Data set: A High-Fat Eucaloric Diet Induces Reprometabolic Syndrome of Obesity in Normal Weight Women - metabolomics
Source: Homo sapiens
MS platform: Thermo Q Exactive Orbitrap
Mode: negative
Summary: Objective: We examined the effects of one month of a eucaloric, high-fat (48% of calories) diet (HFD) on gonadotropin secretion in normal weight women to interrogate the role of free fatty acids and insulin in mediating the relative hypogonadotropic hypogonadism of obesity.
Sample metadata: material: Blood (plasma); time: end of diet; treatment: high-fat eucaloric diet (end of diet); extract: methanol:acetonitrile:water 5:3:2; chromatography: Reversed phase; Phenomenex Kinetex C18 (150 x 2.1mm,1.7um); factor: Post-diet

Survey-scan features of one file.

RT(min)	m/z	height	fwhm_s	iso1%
2.26	183.067	3.2e5	2	-
2.26	162.078	3.1e5	2	-
2.26	239.105	3.0e5	2	-
2.26	237.089	2.7e5	2	-
2.26	187.062	2.4e5	4	-
2.26	199.073	2.3e5	2	-
2.26	173.046	2.3e5	3	-
2.26	155.035	2.2e5	2	-
2.26	135.055	2.2e5	3	-
2.26	187.073	1.9e5	3	-
2.26	214.073	1.9e5	2	-
2.26	117.045	1.8e5	2	-
2.26	202.109	1.6e5	2	-
2.26	115.029	1.6e5	4	-
2.26	199.098	1.4e5	3	-
2.26	390.278	1.2e5	21	-
2.26	264.100	1.2e5	3	-
2.26	253.121	1.1e5	4	-
2.26	158.054	1.0e5	3	-
2.26	182.046	9.2e4	2	-
2.26	137.071	8.3e4	3	-
2.27	337.239	5.3e4	3	-
2.27	271.228	4.6e5	4	19
2.28	431.319	1.0e5	5	-
2.29	611.405	1.7e5	9	-
2.29	363.255	8.0e4	3	-
2.29	612.332	5.6e4	3	-
2.29	158.975	5.3e4	2	-
2.29	233.155	4.2e5	2	-
2.29	341.174	2.0e5	11	-
2.29	247.170	1.7e5	2	-
2.29	427.182	1.5e5	10	-
2.29	450.297	6.5e4	10	-
2.29	429.301	6.5e4	1	-
2.30	166.040	3.2e5	2	-
2.30	149.009	1.9e5	2	-
2.30	116.931	7.6e4	7	-
2.31	387.098	1.3e5	2	-
2.31	433.103	1.1e5	2	-
2.31	115.919	6.4e4	6	-
2.31	439.256	5.2e4	5	-
2.31	315.254	5.1e4	3	-
2.32	339.254	1.0e5	5	-
2.32	389.331	9.1e4	9	-
2.32	232.084	7.2e4	2	-
2.32	351.254	6.1e4	2	-
2.33	295.228	3.5e5	6	-
2.33	365.264	2.6e5	5	-
2.33	687.579	1.6e5	33	-
2.33	492.282	1.6e5	25	-
2.33	521.259	1.5e5	21	-
2.33	535.274	1.4e5	24	-
2.33	456.271	1.4e5	22	-
2.33	545.264	1.3e5	22	-
2.33	587.239	1.2e5	6	-
2.33	617.483	1.1e5	8	-
2.33	535.408	9.4e4	13	-
2.33	343.171	9.0e4	9	-
2.33	87.839	8.8e4	13	-
2.33	474.388	6.9e4	5	-
2.33	724.530	6.7e4	17	-
2.33	509.362	6.6e4	4	-
2.33	677.450	6.5e4	4	-
2.33	146.965	6.3e4	8	-
2.33	222.125	5.4e4	4	-
2.33	135.894	5.3e4	4	-
2.33	471.264	2.8e5	20	-
2.33	367.225	1.1e5	12	-
2.33	283.228	9.1e4	11	-
2.33	126.030	7.4e4	5	-
2.33	481.303	7.2e4	5	-
2.33	451.292	7.0e4	5	-
2.33	545.210	6.3e4	13	-
2.33	831.676	5.2e4	3	-
2.34	116.931	7.3e4	5	-
2.35	119.060	4.5e5	7	-
2.35	155.035	4.5e5	2	-
2.35	173.046	4.5e5	3	-
2.35	149.082	4.4e5	6	-
2.35	266.116	4.2e5	2	-
2.35	146.054	4.1e5	6	-
2.35	191.093	4.0e5	3	-
2.35	240.100	3.9e5	2	-
2.35	135.055	3.9e5	3	-
2.35	122.071	3.8e5	3	-
2.35	176.093	3.7e5	3	-
2.35	224.094	3.7e5	6	-
2.35	214.109	3.6e5	6	-
2.35	187.098	3.4e5	3	-
2.35	115.029	3.3e5	6	-
2.35	251.105	3.2e5	6	-
2.35	228.089	3.1e5	3	-
2.35	243.100	3.0e5	3	-
2.35	170.046	2.9e5	3	-
2.35	241.121	2.9e5	3	-
2.35	226.110	2.9e5	2	-
2.35	117.045	2.8e5	6	-
2.35	175.098	2.7e5	6	-
2.35	202.109	2.6e5	4	-
2.35	218.104	2.6e5	6	-
2.35	278.116	2.6e5	3	-
2.35	264.101	2.5e5	3	-
2.35	193.072	2.4e5	3	-
2.35	254.116	2.3e5	6	-
2.35	257.116	2.3e5	2	-
2.35	253.121	2.3e5	10	-
2.35	182.046	2.2e5	2	-
2.35	176.082	2.2e5	3	-
2.35	170.071	2.2e5	2	-
2.35	222.078	2.1e5	2	-
2.35	123.066	2.1e5	11	-
2.35	238.085	2.1e5	3	-
2.35	241.084	2.0e5	3	-
2.35	199.098	1.9e5	2	-
2.35	131.060	1.9e5	11	-
2.35	229.121	1.9e5	10	-
2.35	110.071	1.9e5	13	-
2.35	280.132	1.9e5	3	-
2.35	163.098	1.8e5	4	-
2.35	199.062	1.8e5	3	-
2.35	129.045	1.7e5	6	-
2.35	148.087	1.7e5	10	-
2.35	181.051	1.7e5	3	-
2.35	226.073	1.6e5	3	-
2.35	195.067	1.6e5	3	-
2.35	152.082	1.5e5	6	-
2.35	160.087	1.5e5	12	-
2.35	270.111	1.5e5	6	-
2.35	190.109	1.4e5	3	-
2.35	269.116	1.4e5	14	-
2.35	122.054	1.4e5	10	-
2.35	240.089	1.3e5	6	-
2.35	231.100	1.3e5	6	-
2.35	149.054	1.2e5	3	-
2.35	281.127	1.2e5	2	-
2.35	192.088	1.2e5	9	-
2.35	213.078	1.2e5	24	-
2.35	238.110	1.2e5	9	-
2.35	276.100	1.2e5	3	-
2.35	119.048	1.2e5	13	-
2.35	178.073	1.1e5	17	-
2.35	164.057	1.0e5	4	-
2.35	267.100	1.0e5	3	-
2.35	203.105	1.0e5	6	-
2.35	235.074	9.9e4	3	-
2.35	256.132	9.6e4	3	-
2.35	218.068	9.5e4	2	-
2.35	245.116	9.4e4	5	-
2.35	253.085	9.3e4	3	-
2.35	231.089	9.1e4	2	-
2.35	221.104	8.9e4	2	-
2.35	263.105	8.7e4	3	-
2.36	347.263	8.2e4	10	-
2.36	137.082	1.1e5	8	-
2.36	207.088	1.0e5	15	-
2.36	126.066	7.3e4	5	-
2.36	169.061	7.2e4	6	-
2.36	134.046	7.0e4	3	-
2.36	232.120	6.6e4	2	-
2.37	90.008	4.2e5	3	-
2.37	80.024	4.1e5	3	-
2.37	94.040	2.7e5	5	-
2.37	67.029	2.6e5	14	-
2.37	93.044	2.0e5	12	-
2.37	409.262	1.0e5	23	-
2.37	94.028	1.0e5	12	-
2.37	411.385	6.1e4	3	-
2.37	353.209	5.2e4	2	-
2.38	617.063	1.2e5	1	-
2.38	549.290	9.8e4	19	-
2.38	528.256	6.7e4	5	-
2.38	495.318	5.8e4	7	-
2.38	168.077	9.1e4	11	-
2.39	481.354	9.0e4	4	-
2.39	752.555	7.5e4	19	-
2.39	551.363	6.3e4	2	-
2.40	257.212	1.7e5	7	-
2.40	527.254	1.4e5	25	-
2.40	361.279	1.2e5	31	-
2.40	387.294	9.9e4	26	-
2.40	596.498	7.0e4	2	-
2.40	529.466	4.3e5	2	39
2.40	607.444	2.4e5	2	-
2.40	267.158	1.9e5	2	-
2.40	671.351	1.0e5	21	-
2.40	510.263	8.0e4	13	-
2.41	275.202	2.2e5	2	-
2.42	252.100	4.3e5	10	-
2.42	190.073	4.2e5	6	-
2.42	211.073	4.0e5	3	-
2.42	214.073	3.3e5	6	-
2.42	187.073	3.3e5	2	-
2.42	215.105	3.2e5	6	-
2.42	204.089	3.1e5	7	-
2.42	164.082	2.8e5	6	-
2.42	201.078	2.7e5	6	-
2.42	203.093	2.7e5	6	-
2.42	197.083	2.6e5	2	-
2.42	223.074	2.4e5	3	-
2.42	189.089	1.7e5	8	-
2.42	292.132	1.5e5	6	-
2.42	282.111	1.5e5	2	-
2.42	147.075	1.2e5	9	-
2.42	258.100	1.1e5	16	-
2.42	249.090	1.1e5	18	-
2.42	290.116	1.1e5	4	-
2.42	215.068	9.3e4	6	-
2.42	116.931	9.1e4	9	-
2.42	319.143	8.4e4	1	-
2.42	467.321	8.3e4	11	-
2.42	184.915	8.0e4	7	-
2.42	231.089	7.3e4	5	-
2.42	276.100	7.0e4	2	-
2.42	142.019	6.6e4	7	-
2.42	205.109	6.2e4	3	-
2.42	445.239	3.3e5	20	-
2.42	230.105	2.4e5	6	-
2.42	111.055	1.9e5	10	-
2.42	396.348	1.6e5	4	-
2.42	219.088	1.4e5	8	-
2.42	159.030	1.4e5	2	-
2.42	305.127	1.3e5	3	-
2.42	164.065	1.2e5	10	-
2.42	463.344	1.1e5	15	-
2.42	232.084	1.1e5	14	-
2.42	158.035	1.1e5	9	-
2.42	780.520	1.1e5	15	-
2.42	250.085	1.0e5	7	-
2.42	197.057	9.9e4	6	-
2.42	164.057	9.4e4	3	-
2.42	149.054	7.9e4	5	-
2.42	617.483	7.5e4	6	-
2.42	177.041	7.4e4	8	-
2.42	139.061	6.6e4	2	-
2.43	81.044	2.8e5	3	-
2.43	106.036	2.5e5	3	-
2.43	178.061	2.5e5	3	-
2.43	146.046	2.4e5	22	-
2.43	106.043	2.0e5	2	-
2.43	389.258	1.3e5	15	-
2.43	106.044	1.1e5	15	-
2.43	77.013	6.6e4	4	-
2.43	175.081	6.2e4	2	-
2.44	509.261	1.7e5	19	-
2.44	299.202	1.7e5	2	-
2.44	555.482	1.5e5	2	-
2.44	446.242	9.2e4	21	-
2.44	341.270	9.1e4	4	-
2.44	513.238	8.8e4	28	-
2.45	299.259	3.5e5	5	-
2.45	527.202	5.8e4	4	-
2.46	165.040	3.0e5	2	-
2.46	223.028	1.8e5	2	-
2.46	241.057	1.3e5	2	-
2.46	240.059	1.2e5	2	-
2.46	752.555	7.5e4	4	-
2.46	129.975	6.3e4	4	-
2.46	157.086	5.7e4	4	-
2.46	779.518	1.6e5	15	-
2.47	122.032	6.4e4	9	-
2.47	405.268	5.5e4	2	-
2.47	115.014	2.3e5	4	-
2.47	268.132	1.6e5	6	-
2.47	190.109	1.1e5	17	-
2.47	93.027	1.0e5	7	-
2.47	137.054	1.0e5	12	-
2.47	483.370	9.5e4	3	-
2.47	246.100	9.2e4	12	-
2.47	112.039	8.9e4	4	-
2.47	124.058	7.9e4	5	-
2.47	392.292	7.1e4	3	-
2.47	218.068	6.4e4	5	-
2.47	126.066	6.1e4	2	-
2.48	522.261	5.2e4	3	-
2.49	525.202	3.4e5	26	43
2.49	347.263	8.5e4	12	-
2.49	112.998	8.0e4	3	-
2.49	587.340	7.2e4	4	-
2.49	551.363	7.2e4	4	-
2.49	417.303	6.2e4	4	-
2.49	392.320	5.5e4	4	-
2.49	174.086	1.5e5	20	-
2.49	215.094	1.5e5	12	-
2.49	263.105	1.0e5	14	-
2.49	276.100	9.3e4	7	-
2.49	319.143	9.2e4	5	-
2.50	495.318	8.5e4	13	-
2.50	657.336	7.4e4	6	-
2.50	146.965	6.2e4	5	-
2.51	444.245	2.5e5	21	-
2.51	221.104	9.0e4	5	-
2.51	698.288	8.5e4	1	-
2.51	126.030	8.1e4	13	-
2.51	135.038	7.4e4	7	-
2.52	271.228	1.9e5	8	-
2.52	517.390	1.0e5	3	-
2.52	137.082	8.9e4	8	-
2.52	253.084	7.3e4	5	-
2.52	143.035	2.9e5	4	-
2.52	230.105	1.9e5	4	-
2.52	228.100	1.7e5	17	-
2.52	465.359	1.2e5	8	-
2.52	437.328	1.1e5	3	-
2.52	246.100	9.2e4	12	-
2.52	185.046	8.8e4	18	-
2.52	208.063	8.2e4	5	-
2.53	266.116	3.0e5	4	-
2.53	323.223	2.6e5	2	-
2.53	685.491	2.5e5	2	70
2.53	345.205	2.2e5	3	-
2.53	241.121	1.8e5	4	-
2.53	281.127	9.1e4	11	-
2.53	238.110	8.5e4	5	-
2.53	244.084	8.0e4	21	-
2.53	451.344	7.7e4	3	-
2.53	154.040	7.5e4	5	-
2.53	162.030	7.2e4	7	-
2.54	174.041	7.7e4	9	-
2.55	657.529	9.2e4	1	-
2.55	245.116	8.9e4	5	-
2.55	509.385	8.1e4	2	-
2.55	164.057	7.7e4	9	-
2.55	317.127	6.7e4	4	-
2.55	268.096	6.6e4	2	-
2.55	239.202	2.6e5	3	-
2.55	171.102	2.3e5	3	-
2.55	377.274	1.1e5	32	-
2.55	598.371	1.0e5	26	-
2.55	489.359	8.7e4	4	-
2.55	270.111	8.5e4	4	-
2.55	122.032	6.9e4	4	-
2.55	256.095	6.4e4	3	-
2.56	313.239	1.1e5	3	-
2.56	617.483	7.8e4	5	-
2.56	443.317	7.1e4	3	-
2.56	340.204	5.8e4	10	-
2.56	97.003	1.1e5	7	-
2.56	250.085	9.9e4	4	-
2.56	119.048	9.4e4	9	-
2.56	127.014	6.9e4	4	-
2.56	125.071	6.6e4	7	-
2.56	109.003	6.4e4	2	-
2.56	231.089	6.0e4	5	-
2.56	113.071	5.6e4	3	-
2.56	123.038	5.6e4	4	-
2.57	312.299	6.6e4	3	-
2.57	157.086	9.8e4	6	-
2.57	375.262	4.4e4	5	-
2.58	311.296	2.8e5	5	-
2.58	399.275	6.3e4	1	-
2.58	465.308	5.3e4	4	-
2.59	265.218	1.3e5	2	-
2.59	413.291	1.3e5	2	-
2.59	203.105	8.7e4	11	-
2.59	218.068	6.8e4	3	-
2.60	184.915	8.9e4	8	-
2.61	419.317	4.7e4	6	-
2.61	146.024	6.2e4	6	-
2.61	112.998	5.2e4	4	-
2.62	551.363	7.7e4	6	-
2.62	876.577	7.0e4	4	-
2.62	831.676	6.9e4	5	-
2.62	372.294	4.7e4	3	-
2.62	106.036	1.9e5	4	-
2.62	633.529	1.3e5	2	-
2.62	208.062	9.9e4	5	-
2.63	421.300	5.8e4	4	-
2.63	309.205	1.4e5	3	-
2.64	295.189	4.2e5	2	-
2.64	635.475	3.2e5	2	38
2.64	273.207	3.2e5	2	-
2.64	323.190	2.0e5	2	-
2.64	173.057	1.2e5	6	-
2.64	702.598	9.5e4	11	-
2.64	113.071	6.3e4	3	-
2.66	375.314	8.7e4	12	-
2.66	94.028	8.2e4	6	-
2.66	122.032	7.2e4	18	-
2.66	84.020	6.8e4	3	-
2.66	169.061	5.8e4	2	-
2.66	148.062	3.7e5	8	-
2.66	106.036	1.9e5	9	-
2.66	116.923	1.4e5	11	-
2.66	141.066	8.2e4	39	-
2.66	103.039	7.7e4	10	-
2.67	158.046	4.4e5	6	-
2.67	661.491	3.6e5	2	46
2.67	349.205	2.9e5	2	-
2.67	188.057	2.6e5	5	-
2.67	147.030	2.3e5	7	-
2.67	335.221	2.1e5	2	-
2.67	254.116	2.0e5	6	-
2.67	255.100	1.8e5	5	-
2.67	180.077	1.6e5	12	-
2.67	119.043	1.6e5	28	-
2.67	242.116	1.4e5	7	-
2.67	293.127	1.4e5	4	-
2.67	124.014	1.2e5	17	-
2.67	172.051	1.1e5	4	-
2.67	282.111	1.0e5	10	-
